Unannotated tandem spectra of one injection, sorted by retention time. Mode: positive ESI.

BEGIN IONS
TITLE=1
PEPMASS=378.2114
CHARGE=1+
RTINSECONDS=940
99.1355 493
101.0870 259
111.0360 247
113.1315 230
115.1276 407
123.1307 213
137.1579 141
141.1362 283
153.0045 82
157.0940 446
215.1719 85
231.1198 82
247.1693 91
248.2572 345
267.9946 79
318.2635 152
320.3182 97
332.3641 99
334.2476 97
343.2006 184
360.2445 999
361.1982 890
END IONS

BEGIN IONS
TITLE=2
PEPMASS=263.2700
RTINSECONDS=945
104.9919 106
109.0641 13
109.1008 20
121.1009 14
123.0805 24
123.1168 21
132.1380 999
137.0960 17
147.1161 13
151.0757 14
175.1117 13
203.1061 25
203.1418 16
205.0853 14
217.1221 14
217.1581 27
221.1162 15
227.1417 13
245.1159 31
245.1527 62
245.1889 21
245.2259 28
END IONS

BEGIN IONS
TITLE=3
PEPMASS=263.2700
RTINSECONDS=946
132.1695 999
149.1135 13
167.1756 11
175.1556 11
203.0812 13
205.1809 19
217.1851 17
221.1441 16
227.2641 14
245.2001 240
246.2497 11
END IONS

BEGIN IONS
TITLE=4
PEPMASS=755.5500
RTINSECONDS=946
124.9993 16
184.0730 999
185.0766 123
225.2210 22
272.2957 26
299.2577 16
346.3331 17
359.3279 17
570.5456 639
755.5446 23
END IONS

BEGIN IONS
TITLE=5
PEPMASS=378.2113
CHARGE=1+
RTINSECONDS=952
85.0965 123
99.0537 476
111.0120 180
113.0356 304
115.1377 463
117.1196 64
123.0636 175
125.0547 70
139.1365 123
141.1102 185
142.1879 125
157.0046 352
159.0436 140
171.1399 62
227.2473 67
231.1189 64
248.1916 293
290.2309 67
318.2799 229
343.2289 93
360.2428 999
361.2355 706
END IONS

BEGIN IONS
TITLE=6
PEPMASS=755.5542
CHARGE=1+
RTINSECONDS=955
124.9996 31
184.0731 999
185.0768 111
514.4580 22
570.5462 114
638.4510 23
END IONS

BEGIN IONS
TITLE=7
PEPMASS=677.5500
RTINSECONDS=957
124.9997 16
184.0731 999
185.0767 266
186.0775 112
END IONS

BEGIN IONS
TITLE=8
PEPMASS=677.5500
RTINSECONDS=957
184.0824 999
185.0340 275
186.0528 122
658.5804 35
659.5735 117
END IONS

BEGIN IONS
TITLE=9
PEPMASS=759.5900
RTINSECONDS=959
184.0797 296
280.9307 471
429.0894 196
502.4462 277
503.2121 433
504.1979 688
505.2877 202
513.4089 206
571.2621 247
618.8225 576
619.4696 361
629.4504 668
645.6039 195
671.4566 262
683.4513 184
699.5054 594
700.4923 729
701.4901 503
724.4765 296
729.7174 259
741.5131 999
742.5956 472
END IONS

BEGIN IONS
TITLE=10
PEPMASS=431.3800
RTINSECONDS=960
163.1454 137
164.1942 121
165.1085 999
166.1106 730
167.1070 550
175.1226 68
176.1332 56
177.1546 72
191.1117 95
192.1434 58
203.1270 54
205.1498 225
206.1245 194
207.1118 143
219.1385 81
220.1578 88
221.1317 80
311.3335 91
402.3845 253
403.3961 286
412.4085 291
413.3665 473
END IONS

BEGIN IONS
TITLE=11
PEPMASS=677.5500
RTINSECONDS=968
104.1066 10
124.9997 13
184.0732 999
185.0769 292
186.0776 138
END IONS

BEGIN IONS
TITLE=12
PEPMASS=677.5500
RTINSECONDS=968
184.0645 999
185.0576 336
186.0722 128
547.3018 21
617.5096 25
658.8185 36
659.6451 160
END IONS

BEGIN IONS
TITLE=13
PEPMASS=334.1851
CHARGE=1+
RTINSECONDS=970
99.0509 216
101.0423 290
109.1083 194
115.1042 215
123.1251 87
139.1604 71
149.1553 147
155.1562 89
157.1539 198
167.0674 167
169.1798 238
171.1762 237
180.1962 73
190.2205 72
204.2271 95
215.1321 189
267.1457 118
274.2505 197
292.2110 81
299.1264 187
316.2256 759
317.1695 999
END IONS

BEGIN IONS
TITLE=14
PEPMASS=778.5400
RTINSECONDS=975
184.0474 999
207.9667 78
550.4821 18
570.7123 33
571.6877 26
592.5427 18
593.6094 17
598.7094 21
648.5341 22
679.7076 32
680.6889 16
690.4473 54
691.6789 48
717.8657 20
718.5785 89
719.6074 74
720.6644 22
742.5581 29
743.6751 33
759.7316 17
760.6169 62
761.5044 34
END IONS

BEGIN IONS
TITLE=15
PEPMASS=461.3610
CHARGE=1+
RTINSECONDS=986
83.1068 94
99.1022 448
113.1104 56
141.1437 882
149.0469 59
155.1638 546
289.1656 999
303.1423 843
307.1649 392
317.3309 27
321.1900 342
359.3695 28
387.3501 31
401.3378 66
403.3216 110
426.3867 38
429.3986 373
432.3119 29
442.6911 51
443.3805 279
444.3448 98
452.9881 30
END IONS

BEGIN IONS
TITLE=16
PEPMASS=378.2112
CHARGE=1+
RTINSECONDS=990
95.0922 156
111.1022 300
113.1044 349
115.0604 411
123.0970 295
137.1340 135
139.0697 108
141.0398 206
157.0849 340
159.1346 107
171.1364 113
195.1761 138
231.1304 114
248.1339 311
290.2055 114
316.2903 128
318.2906 147
336.4141 105
342.3229 103
343.2362 289
360.3602 999
361.1729 606
END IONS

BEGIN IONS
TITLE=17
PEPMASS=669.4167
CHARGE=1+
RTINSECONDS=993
223.0966 154
283.2739 401
295.1194 136
311.3081 496
353.0999 125
365.2723 143
367.1552 161
385.1715 154
397.2185 137
409.3559 130
423.1920 129
425.1374 261
437.1635 138
481.2268 141
523.3078 145
539.3130 469
581.3942 148
593.3338 177
609.3393 249
611.4158 999
651.4672 662
652.5709 217
END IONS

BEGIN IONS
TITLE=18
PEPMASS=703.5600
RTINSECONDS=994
184.0704 999
185.0305 291
186.0216 111
483.2306 11
573.3856 21
615.4495 11
629.4677 12
643.5387 15
645.4423 26
671.4734 22
684.7794 51
685.6307 186
686.5886 27
694.4672 16
695.2370 18
END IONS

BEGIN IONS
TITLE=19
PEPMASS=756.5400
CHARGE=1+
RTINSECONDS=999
184.0271 999
185.0471 213
186.0152 67
571.5847 36
615.5287 30
697.5563 10
738.3036 15
END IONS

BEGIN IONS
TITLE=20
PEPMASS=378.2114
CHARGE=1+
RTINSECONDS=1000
95.1219 196
99.0087 682
101.0429 281
109.0608 99
115.0277 492
123.0831 309
137.1201 101
139.1636 115
141.1608 266
142.0718 102
155.1512 146
157.1380 337
231.1620 88
247.2362 86
248.2198 295
289.3137 102
290.1965 93
318.2939 235
320.2338 117
343.2814 427
360.3111 999
361.2440 612
END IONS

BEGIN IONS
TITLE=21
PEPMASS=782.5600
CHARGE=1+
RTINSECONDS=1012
184.0290 999
185.0261 157
186.0479 28
END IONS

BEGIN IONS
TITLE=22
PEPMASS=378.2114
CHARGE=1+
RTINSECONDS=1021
85.0906 127
97.0485 377
99.0757 462
101.1275 184
111.0979 135
113.0355 297
115.0312 484
123.0733 386
131.1389 79
137.1479 135
139.0958 109
141.0831 299
155.1614 94
157.0734 300
171.1160 118
248.2173 372
318.2841 223
342.3261 112
343.2719 195
359.3767 194
360.2924 999
361.1644 763
END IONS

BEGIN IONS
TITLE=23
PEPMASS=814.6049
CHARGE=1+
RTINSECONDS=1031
105.0703 14
120.0248 12
122.0216 12
146.9816 397
184.0731 276
185.0760 16
230.9848 14
359.1600 11
427.2234 19
432.1319 12
513.2368 31
530.7237 11
547.9594 13
550.3307 13
558.0564 12
559.2427 11
600.2205 11
609.4873 172
631.4681 999
650.1443 11
755.4629 118
814.5928 42
END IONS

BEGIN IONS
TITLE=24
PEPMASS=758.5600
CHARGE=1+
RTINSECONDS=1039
184.0571 999
185.0489 204
186.0307 61
495.1548 12
502.9555 11
END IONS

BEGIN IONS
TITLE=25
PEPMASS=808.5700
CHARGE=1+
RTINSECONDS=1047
184.0717 999
185.0368 189
186.0407 31
521.4385 12
END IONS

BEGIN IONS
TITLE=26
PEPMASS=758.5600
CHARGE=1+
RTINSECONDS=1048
184.1218 999
185.0618 224
186.0651 70
698.5076 12
699.5553 27
END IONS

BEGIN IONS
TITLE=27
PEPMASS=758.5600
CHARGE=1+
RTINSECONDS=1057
184.0433 999
185.0247 218
186.0318 67
END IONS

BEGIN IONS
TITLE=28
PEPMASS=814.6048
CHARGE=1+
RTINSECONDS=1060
113.9018 30
116.9857 33
180.0052 32
184.0730 999
185.0771 55
209.7659 39
214.8660 41
242.7385 41
443.2530 64
469.8569 40
471.2666 38
502.3292 510
503.3321 183
504.1947 45
504.3420 66
524.3102 105
525.3169 52
526.3217 72
580.5251 39
723.1091 39
814.6033 75
END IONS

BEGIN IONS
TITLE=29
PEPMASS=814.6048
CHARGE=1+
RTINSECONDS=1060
184.0419 26
502.3969 106
503.4424 48
504.3725 24
524.3908 16
544.4754 42
629.7766 17
673.0201 88
673.7901 238
674.6202 78
754.7603 42
755.6750 62
756.6898 999
779.7336 35
782.7076 24
784.6474 12
796.7562 22
797.7355 22
END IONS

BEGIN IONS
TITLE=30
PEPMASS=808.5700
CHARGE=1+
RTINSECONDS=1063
184.0524 999
185.0379 168
186.0724 22
622.5563 11
623.5474 18
624.5262 46
625.5474 12
747.5259 102
748.5692 477
749.5357 123
END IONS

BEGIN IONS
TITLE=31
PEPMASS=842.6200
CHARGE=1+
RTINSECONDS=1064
464.4119 106
502.4432 105
600.3501 246
629.6365 168
630.5930 65
659.4549 114
712.4337 87
756.6404 204
757.5850 69
771.4799 50
782.5368 188
783.6408 423
784.7015 200
804.6073 999
805.6376 307
806.5369 179
807.4480 86
810.7270 49
824.7255 325
825.6298 128
826.7054 57
828.6257 66
END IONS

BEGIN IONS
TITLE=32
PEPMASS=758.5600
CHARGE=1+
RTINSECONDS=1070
184.0409 999
185.0406 224
186.0220 67
503.1633 13
634.6000 14
END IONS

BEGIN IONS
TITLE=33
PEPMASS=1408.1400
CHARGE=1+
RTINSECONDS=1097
367.1621 13
685.6570 26
686.6835 29
703.7626 874
704.6324 999
705.5851 195
706.5754 10
717.6487 38
718.6832 45
807.7863 12
886.7672 589
887.7041 770
888.6448 203
889.5553 15
END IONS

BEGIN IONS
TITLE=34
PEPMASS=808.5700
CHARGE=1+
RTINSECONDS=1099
184.0529 999
185.0296 161
186.0385 22
497.4114 12
551.4160 11
END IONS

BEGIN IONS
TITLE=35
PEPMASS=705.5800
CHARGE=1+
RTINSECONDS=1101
184.0792 999
185.0456 245
186.0701 75
686.6730 61
687.6083 102
END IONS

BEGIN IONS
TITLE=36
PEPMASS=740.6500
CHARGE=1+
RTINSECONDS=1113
184.0804 999
185.0457 273
186.0745 93
599.5933 39
681.4473 18
710.7862 95
721.8248 32
722.7407 135
723.6766 15
END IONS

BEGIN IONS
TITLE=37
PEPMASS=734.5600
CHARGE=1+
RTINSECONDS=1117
184.0652 999
185.0510 290
186.0744 104
END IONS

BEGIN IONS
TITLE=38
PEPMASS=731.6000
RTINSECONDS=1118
184.0925 999
185.0507 318
186.1050 92
682.1794 81
713.6440 213
END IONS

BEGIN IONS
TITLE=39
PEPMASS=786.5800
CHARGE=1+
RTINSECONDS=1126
120.9659 14
124.9997 36
164.0084 19
184.0732 999
185.0768 398
186.0776 376
187.0808 77
623.5030 18
645.4850 63
END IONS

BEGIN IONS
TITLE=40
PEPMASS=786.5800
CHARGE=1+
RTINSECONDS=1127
184.0177 999
185.0083 398
186.0451 349
187.0251 74
188.1038 15
498.3706 10
499.4175 20
546.2808 10
645.5304 179
663.5794 20
743.5040 290
END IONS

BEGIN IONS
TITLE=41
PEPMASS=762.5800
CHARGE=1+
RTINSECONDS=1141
124.9996 29
184.0730 999
185.0767 415
186.0774 444
187.0807 97
188.0820 11
END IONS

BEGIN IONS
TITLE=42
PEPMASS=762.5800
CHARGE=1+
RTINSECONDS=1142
184.0543 999
185.0601 465
186.0742 562
187.0579 116
188.1461 17
498.4925 10
END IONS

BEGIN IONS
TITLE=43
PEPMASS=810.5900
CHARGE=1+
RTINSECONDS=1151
184.0714 999
185.0464 169
186.0463 20
523.4066 12
749.5894 16
750.5831 84
751.6856 15
END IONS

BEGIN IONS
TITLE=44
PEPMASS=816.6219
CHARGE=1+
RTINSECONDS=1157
184.0285 999
502.4331 89
503.3989 67
504.4168 164
505.3732 91
506.4564 48
515.7245 27
526.4699 64
527.4538 30
550.4578 157
626.7076 14
663.8168 42
664.5657 23
674.9587 496
675.7048 245
676.8416 33
688.2348 29
757.6745 116
758.6985 232
773.5986 36
781.6169 16
786.9022 36
END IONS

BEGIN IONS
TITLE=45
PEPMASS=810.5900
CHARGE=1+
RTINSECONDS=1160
184.0451 999
185.0345 176
186.0061 27
523.3608 15
626.6511 10
629.6543 16
749.5616 12
750.5371 75
751.5138 14
END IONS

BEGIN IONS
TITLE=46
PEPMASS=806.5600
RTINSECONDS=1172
146.9816 424
184.0730 26
491.2527 25
601.5181 247
623.5003 999
624.5043 23
747.4922 563
748.5012 15
806.5663 328
END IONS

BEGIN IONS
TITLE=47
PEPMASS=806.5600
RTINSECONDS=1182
146.9817 413
184.0731 63
491.2526 23
601.5182 232
623.5004 999
747.4925 567
806.5660 313
END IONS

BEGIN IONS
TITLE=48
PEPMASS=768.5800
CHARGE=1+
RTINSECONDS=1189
184.0659 999
185.0428 207
186.0553 52
481.4965 20
526.4359 35
527.4088 74
528.3890 29
585.5884 11
587.7113 19
627.6463 13
709.5793 67
END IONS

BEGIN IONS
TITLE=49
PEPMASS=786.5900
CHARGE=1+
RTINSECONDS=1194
184.0485 999
185.0421 173
186.0352 29
661.6597 15
662.6780 10
743.5246 19
END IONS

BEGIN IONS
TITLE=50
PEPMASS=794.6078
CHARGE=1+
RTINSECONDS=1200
184.0612 768
185.0921 13
508.4400 11
611.6165 151
733.6589 14
734.8891 87
735.6288 999
736.6920 12
END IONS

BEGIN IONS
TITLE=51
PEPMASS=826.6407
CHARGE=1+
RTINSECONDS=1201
184.1691 273
455.4215 81
462.3376 246
463.5055 148
464.4016 361
504.4248 115
520.5748 79
601.7848 132
643.6072 90
685.7347 141
691.4863 82
764.6395 85
766.7433 190
767.5986 999
768.7125 831
777.7188 89
791.4843 100
794.7299 213
795.6021 82
797.0823 154
808.7596 327
809.7202 222
END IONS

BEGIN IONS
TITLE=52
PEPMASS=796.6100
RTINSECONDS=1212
184.0986 999
185.0480 174
186.0699 28
616.7087 21
634.7698 11
736.6738 14
737.6218 11
753.5761 28
END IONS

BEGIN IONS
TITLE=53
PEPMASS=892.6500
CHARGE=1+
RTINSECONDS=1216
490.4326 21
526.4156 11
550.6418 20
636.4576 13
756.6555 19
760.6462 104
761.6560 579
804.4665 15
832.7934 24
833.7427 77
834.6561 999
874.7576 45
END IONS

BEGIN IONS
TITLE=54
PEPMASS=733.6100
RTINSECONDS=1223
124.9997 19
184.0730 999
185.0765 245
186.0773 100
END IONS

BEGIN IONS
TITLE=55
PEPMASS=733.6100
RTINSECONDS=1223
184.0732 999
185.0822 294
186.0455 119
609.6735 15
715.6481 169
END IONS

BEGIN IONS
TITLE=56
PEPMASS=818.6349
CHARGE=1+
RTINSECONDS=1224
184.0922 181
504.4737 13
635.6573 21
676.1008 29
678.1865 15
690.3087 19
758.7168 37
759.6838 307
760.7715 999
END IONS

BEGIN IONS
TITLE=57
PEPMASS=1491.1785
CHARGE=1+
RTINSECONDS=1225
713.6749 14
714.7456 14
731.6735 535
732.6759 399
745.6858 34
746.7505 19
760.6804 737
761.6771 580
774.6960 90
775.6881 65
863.8296 16
864.8733 22
914.7268 15
915.7201 22
943.7225 999
944.7411 886
1433.3130 22
1474.2179 10
END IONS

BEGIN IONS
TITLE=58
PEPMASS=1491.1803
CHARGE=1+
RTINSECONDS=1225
713.6389 22
731.6787 485
745.7295 31
760.6805 699
774.6677 79
863.8108 14
884.6495 12
914.7566 19
943.7316 999
1432.2291 11
END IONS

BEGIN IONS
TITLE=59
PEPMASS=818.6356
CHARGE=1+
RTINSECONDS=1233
184.0462 270
478.4841 24
504.5546 19
506.3734 11
552.4215 30
689.8723 31
758.5830 11
759.7264 144
760.6508 999
801.6465 28
END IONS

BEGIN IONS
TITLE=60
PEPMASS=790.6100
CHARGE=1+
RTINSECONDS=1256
184.0604 999
185.0531 441
186.0121 355
187.0162 81
END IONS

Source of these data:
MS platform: LTQ Velos ETD
Method: LC-MS/MS lipidomics positive mode
Run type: pooled QC
Project: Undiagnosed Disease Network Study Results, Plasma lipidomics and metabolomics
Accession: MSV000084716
